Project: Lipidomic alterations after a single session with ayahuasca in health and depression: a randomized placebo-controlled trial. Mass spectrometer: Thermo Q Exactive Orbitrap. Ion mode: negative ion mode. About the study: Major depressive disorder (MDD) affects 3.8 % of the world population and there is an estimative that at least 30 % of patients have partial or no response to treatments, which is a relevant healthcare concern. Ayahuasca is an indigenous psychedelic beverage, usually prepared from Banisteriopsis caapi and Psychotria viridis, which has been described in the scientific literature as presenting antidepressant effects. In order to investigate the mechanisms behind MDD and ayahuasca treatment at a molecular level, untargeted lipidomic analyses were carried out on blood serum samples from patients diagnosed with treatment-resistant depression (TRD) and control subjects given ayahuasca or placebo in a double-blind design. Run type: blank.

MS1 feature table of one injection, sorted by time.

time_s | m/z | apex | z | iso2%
209 | 476.9844 | 2.7e5 | 1 | -
209 | 269.0131 | 2.3e5 | - | -
209 | 336.9516 | 2.2e5 | - | -
209 | 203.9907 | 2.2e5 | - | -
209 | 614.9843 | 2.0e5 | - | -
209 | 395.9823 | 1.2e5 | - | -
209 | 599.0067 | 1.1e5 | - | -
209 | 427.0018 | 9.8e4 | - | -
209 | 136.0165 | 8.1e4 | - | -
209 | 334.8966 | 4.0e5 | - | -
209 | 174.9924 | 3.7e5 | - | -
209 | 360.9766 | 3.6e5 | - | -
209 | 216.9885 | 2.2e5 | - | -
209 | 189.0073 | 2.0e5 | - | -
209 | 216.9199 | 1.8e5 | - | -
209 | 424.8560 | 1.6e5 | - | -
209 | 188.0051 | 1.4e5 | - | -
209 | 248.0799 | 1.1e5 | - | -
209 | 501.0263 | 1.0e5 | - | -
209 | 401.2180 | 9.1e4 | - | -
209 | 415.2340 | 8.8e4 | - | -
210 | 287.9114 | 4.6e5 | - | -
210 | 141.0114 | 3.2e5 | - | -
210 | 256.9193 | 2.2e5 | - | -
210 | 330.9469 | 2.0e5 | - | -
210 | 146.9713 | 1.7e5 | - | -
210 | 221.9993 | 1.3e5 | - | -
210 | 215.1289 | 1.1e5 | - | -
210 | 406.9359 | 1.1e5 | - | -
210 | 294.9423 | 1.0e5 | - | -
210 | 279.0392 | 8.7e4 | - | -
211 | 217.0138 | 4.5e5 | - | -
211 | 314.9804 | 2.6e5 | - | -
211 | 274.8792 | 1.1e5 | - | -
211 | 468.8368 | 1.0e5 | - | -
211 | 239.0958 | 8.9e4 | - | -
211 | 217.0903 | 1.8e5 | - | -
211 | 336.8936 | 1.8e5 | - | -
211 | 378.9849 | 1.5e5 | - | -
211 | 222.9764 | 1.4e5 | - | -
211 | 392.8927 | 1.2e5 | - | -
211 | 184.0103 | 1.0e5 | - | -
211 | 425.0401 | 9.9e4 | - | -
212 | 209.9341 | 3.4e5 | - | -
212 | 364.9279 | 1.5e5 | - | -
212 | 122.0248 | 9.0e4 | - | -
212 | 213.0768 | 8.7e4 | - | -
212 | 271.2281 | 8.5e4 | - | -
212 | 315.9352 | 8.0e4 | - | -
213 | 255.9487 | 4.4e5 | - | -
213 | 390.9136 | 2.4e5 | - | -
213 | 216.9175 | 2.1e5 | - | -
213 | 125.9000 | 1.5e5 | - | -
213 | 142.0120 | 8.5e4 | - | -
213 | 361.2595 | 8.3e4 | - | -
214 | 264.9461 | 2.3e5 | - | -
214 | 396.9821 | 1.5e5 | - | -
214 | 211.9312 | 1.4e5 | - | -
214 | 217.1080 | 9.9e4 | - | -
214 | 492.9621 | 9.7e4 | - | -
214 | 254.9068 | 8.1e4 | - | -
215 | 412.8738 | 1.6e5 | - | -
215 | 347.8781 | 1.4e5 | - | -
215 | 248.0801 | 1.2e5 | - | -
215 | 274.9623 | 9.3e4 | - | -
215 | 358.9514 | 7.8e4 | - | -
216 | 412.9500 | 1.3e5 | - | -
216 | 194.9817 | 9.7e4 | - | -
216 | 231.0872 | 9.4e4 | - | -
216 | 173.0455 | 8.9e4 | - | -
216 | 157.0355 | 1.5e5 | - | -
216 | 470.2614 | 8.9e4 | - | -
216 | 327.1806 | 8.0e4 | - | -
217 | 418.9541 | 8.2e4 | - | -
217 | 353.9291 | 8.2e4 | - | -
217 | 301.1656 | 8.0e4 | - | -
219 | 146.9600 | 1.9e5 | - | -
219 | 235.9208 | 1.1e5 | - | -
219 | 149.0606 | 9.0e4 | - | -
219 | 431.2291 | 7.8e4 | - | -
219 | 550.8399 | 8.4e4 | - | -
220 | 190.8945 | 2.5e5 | - | -
220 | 467.3124 | 2.4e5 | - | -
220 | 329.1605 | 1.0e5 | - | -
220 | 147.9701 | 9.5e4 | - | -
221 | 393.9041 | 2.4e5 | - | -
221 | 299.1498 | 9.2e4 | - | -
221 | 201.0176 | 9.1e4 | - | -
221 | 300.0810 | 8.5e4 | - | -
222 | 295.9202 | 2.8e5 | - | -
222 | 317.1604 | 9.1e4 | - | -
222 | 303.1817 | 7.9e4 | - | -
222 | 385.9704 | 1.8e5 | - | -
222 | 157.9940 | 1.2e5 | - | -
224 | 141.0115 | 3.2e5 | - | -
224 | 567.2246 | 8.1e4 | - | -
224 | 212.9284 | 9.7e4 | - | -
224 | 471.8825 | 8.3e4 | - | -
225 | 230.9345 | 1.3e5 | - | -
225 | 334.9928 | 1.1e5 | - | -
225 | 310.9564 | 9.4e4 | - | -
225 | 123.0564 | 9.0e4 | - | -
225 | 175.0975 | 8.4e4 | - | -
226 | 214.9686 | 8.3e4 | - | -
227 | 543.2974 | 1.4e5 | - | -
227 | 280.2359 | 2.0e5 | - | -
227 | 282.2520 | 1.4e5 | - | -
228 | 237.9504 | 1.9e5 | - | -
228 | 376.9437 | 1.0e5 | - | -
228 | 179.0711 | 9.2e4 | - | -
228 | 418.9129 | 8.3e4 | - | -
229 | 125.9001 | 1.4e5 | - | -
229 | 426.8528 | 7.9e4 | - | -
230 | 140.9735 | 1.3e5 | - | -
230 | 414.8722 | 9.7e4 | - | -
230 | 147.0143 | 9.0e4 | - | -
230 | 251.1481 | 8.2e4 | - | -
230 | 273.1343 | 9.2e4 | - | -
231 | 116.0798 | 9.8e4 | - | -
232 | 131.0350 | 9.7e4 | - | -
232 | 274.8798 | 9.2e4 | - | -
232 | 294.9425 | 8.5e4 | - | -
232 | 169.9360 | 8.3e4 | - | -
232 | 436.8586 | 8.3e4 | - | -
232 | 270.9343 | 8.2e4 | - | -
232 | 351.2207 | 2.2e5 | - | -
232 | 413.2211 | 9.6e4 | - | -
232 | 301.1657 | 8.0e4 | - | -
233 | 367.8857 | 1.1e5 | - | -
233 | 359.1710 | 9.0e4 | - | -
233 | 160.9738 | 8.5e4 | - | -
233 | 172.1060 | 8.1e4 | - | -
234 | 257.2396 | 1.3e5 | - | -
234 | 300.0803 | 1.1e5 | - | -
234 | 329.1607 | 8.5e4 | - | -
234 | 352.8568 | 9.6e4 | - | -
234 | 246.9941 | 9.2e4 | - | -
234 | 206.9803 | 8.5e4 | - | -
235 | 216.9942 | 2.7e5 | - | -
235 | 313.1653 | 1.1e5 | - | -
236 | 113.0245 | 8.2e4 | - | -
237 | 125.9002 | 1.5e5 | - | -
237 | 183.0330 | 9.4e4 | - | -
237 | 239.0955 | 9.0e4 | - | -
237 | 147.9701 | 8.2e4 | - | -
237 | 294.9426 | 1.0e5 | - | -
237 | 136.9358 | 9.0e4 | - | -
237 | 225.1134 | 8.2e4 | - | -
238 | 490.8730 | 8.4e4 | - | -
238 | 534.8204 | 8.3e4 | - | -
239 | 249.1496 | 9.5e4 | - | -
239 | 149.0607 | 9.2e4 | - | -
240 | 401.2178 | 8.4e4 | - | -
240 | 444.2624 | 8.2e4 | - | -
240 | 156.9514 | 8.0e4 | - | -
240 | 451.8752 | 1.5e5 | 1 | -
240 | 318.0371 | 8.3e4 | - | -
240 | 410.1621 | 8.2e4 | - | -
240 | 169.0171 | 8.0e4 | - | -
241 | 255.1238 | 8.4e4 | - | -
242 | 334.9926 | 9.3e4 | - | -
244 | 289.9085 | 2.2e5 | - | -
244 | 258.9162 | 9.2e4 | - | -
245 | 217.0171 | 1.5e5 | - | -
245 | 406.9361 | 1.3e5 | - | -
245 | 494.8281 | 8.6e4 | - | -
245 | 310.9565 | 1.1e5 | - | -
245 | 230.0281 | 8.1e4 | - | -
246 | 361.1867 | 7.8e4 | - | -
247 | 231.9433 | 1.1e5 | - | -
247 | 256.9581 | 9.2e4 | - | -
247 | 387.2025 | 8.1e4 | - | -
247 | 313.1653 | 9.6e4 | - | -
247 | 470.2612 | 8.8e4 | - | -
248 | 194.9280 | 1.2e5 | - | -
249 | 376.8913 | 9.1e4 | - | -
249 | 229.1443 | 8.0e4 | - | -
250 | 352.8570 | 9.9e4 | - | -
250 | 274.8797 | 8.5e4 | - | -
250 | 131.0614 | 8.5e4 | - | -
250 | 118.0411 | 1.2e5 | - | -
250 | 418.9128 | 8.9e4 | - | -
250 | 141.0069 | 8.3e4 | - | -
250 | 201.0158 | 7.8e4 | - | -
251 | 145.0870 | 9.9e4 | - | -
251 | 147.0144 | 8.5e4 | - | -
251 | 257.1396 | 7.9e4 | - | -
252 | 572.8047 | 1.1e5 | - | -
252 | 163.0401 | 1.1e5 | - | -
252 | 139.0230 | 9.0e4 | - | -
253 | 316.9250 | 1.1e5 | - | -
253 | 193.0869 | 8.4e4 | - | -
253 | 141.0114 | 3.1e5 | - | -
253 | 146.9598 | 2.0e5 | - | -
253 | 125.9000 | 1.2e5 | - | -
254 | 156.9515 | 8.9e4 | - | -
255 | 357.1917 | 8.7e4 | - | -
255 | 243.1601 | 8.2e4 | - | -
255 | 358.9517 | 9.7e4 | - | -
255 | 165.0193 | 9.3e4 | - | -
